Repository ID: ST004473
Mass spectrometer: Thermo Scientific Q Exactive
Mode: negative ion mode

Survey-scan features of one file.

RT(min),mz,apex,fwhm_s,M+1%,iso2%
13.32,338.067,8.6e5,10,10,-
13.32,104.069,3.0e5,15,-,-
13.32,141.070,2.4e5,69,-,-
13.34,585.048,1.2e6,8,11,-
13.34,174.016,9.7e5,13,-,-
13.34,579.028,4.4e5,8,-,-
13.34,292.020,3.5e5,8,-,-
13.34,582.037,3.0e5,7,-,-
13.37,75.009,1.2e6,329,-,-
13.37,333.060,8.2e5,8,-,-
13.37,323.029,7.8e5,15,12,-
13.37,535.084,6.7e5,8,40,-
13.37,296.052,6.5e5,10,-,-
13.37,78.959,6.0e5,7,-,-
13.37,205.035,5.7e5,12,-,-
13.37,300.049,2.9e5,15,-,-
13.37,313.974,2.3e5,10,-,-
13.37,429.105,2.2e5,7,-,-
13.40,337.083,1.7e6,8,9,-
13.40,131.083,1.5e6,12,5,-
13.40,110.985,1.2e6,15,-,-
13.40,174.992,8.7e5,128,5,-
13.40,201.026,7.1e5,71,-,-
13.40,540.053,5.9e5,10,16,-
13.40,132.982,3.2e5,69,-,-
13.40,237.084,2.8e5,8,-,-
13.43,171.006,7.8e5,15,7,-
13.43,318.096,6.1e5,10,-,-
13.43,292.073,2.4e5,8,-,-
13.48,426.023,1.6e6,22,11,-
13.48,275.125,8.4e5,10,14,11
13.48,187.109,3.3e5,10,-,-
13.48,169.985,3.1e5,15,-,-
13.48,117.929,2.8e5,50,-,-
13.48,652.172,2.7e5,7,-,-
13.51,640.104,1.6e6,7,46,-
13.51,671.058,1.6e6,8,25,19
13.51,633.127,1.1e6,8,22,10
13.51,158.939,7.3e5,7,-,-
13.51,273.002,6.5e5,11,8,-
13.51,335.025,5.9e5,8,22,-
13.51,689.047,5.8e5,11,26,59
13.51,306.068,4.9e5,8,-,-
13.51,667.566,4.5e5,8,-,-
13.51,668.564,4.5e5,8,41,-
13.51,244.113,4.4e5,219,-,-
13.51,445.053,3.0e5,10,-,-
13.51,650.096,2.7e5,8,52,-
13.51,344.020,2.6e5,11,-,-
13.51,279.022,2.4e5,11,-,-
13.54,481.001,1.3e6,12,17,41
13.54,541.022,7.5e5,12,20,43
13.54,742.069,7.0e5,9,27,-
13.54,546.073,2.9e5,8,47,-
13.57,265.043,9.5e5,14,-,-
13.60,239.017,1.6e6,24,6,10
13.60,466.107,9.2e5,9,18,-
13.60,259.023,2.4e5,16,-,-
13.66,242.052,3.5e5,9,-,-
13.69,96.940,2.6e5,5,-,-
13.72,111.009,7.4e5,29,13,15
13.72,96.938,4.1e5,5,-,-
13.74,482.961,2.9e5,19,-,-
13.74,277.033,2.9e5,9,-,-
13.81,413.171,1.7e6,14,4,-
13.81,197.895,3.9e5,19,11,-
13.81,96.933,3.6e5,9,-,-
13.81,412.167,2.6e5,12,-,-
13.81,187.996,2.3e5,34,-,-
13.83,353.150,1.6e6,12,-,-
13.83,451.127,8.9e5,12,-,-
13.83,132.946,3.9e5,36,-,-
13.83,352.146,2.6e5,12,-,-
13.86,216.929,1.3e6,34,-,-
13.86,292.924,1.2e6,20,-,-
13.86,96.939,1.2e6,14,-,-
13.86,412.883,3.6e5,27,-,-
13.91,97.006,3.4e5,13,-,-
13.97,96.939,9.9e5,8,-,-
13.97,314.906,4.9e5,36,-,-
13.97,96.932,2.4e5,10,-,-
14.03,97.000,1.0e6,27,-,-
14.03,74.025,8.7e5,8,-,-
14.03,211.001,2.9e5,17,-,-
14.08,140.012,9.5e5,17,-,-
14.08,96.939,7.3e5,10,-,-
14.08,346.987,3.2e5,27,-,-
14.08,423.030,2.4e5,22,-,-
14.14,97.000,5.8e5,15,-,-
14.20,74.025,8.4e5,105,-,-
14.22,96.940,6.8e5,12,-,-
14.42,221.060,2.6e5,35,-,-
14.48,425.146,2.8e5,29,15,-
14.48,378.013,2.6e5,40,-,-
14.51,182.059,4.5e5,38,-,-
14.51,122.985,3.7e5,40,-,-
14.51,324.083,3.0e5,38,-,-
14.53,244.059,8.6e5,35,7,-
14.53,159.965,4.3e5,184,-,-
14.53,218.035,3.4e5,34,-,-
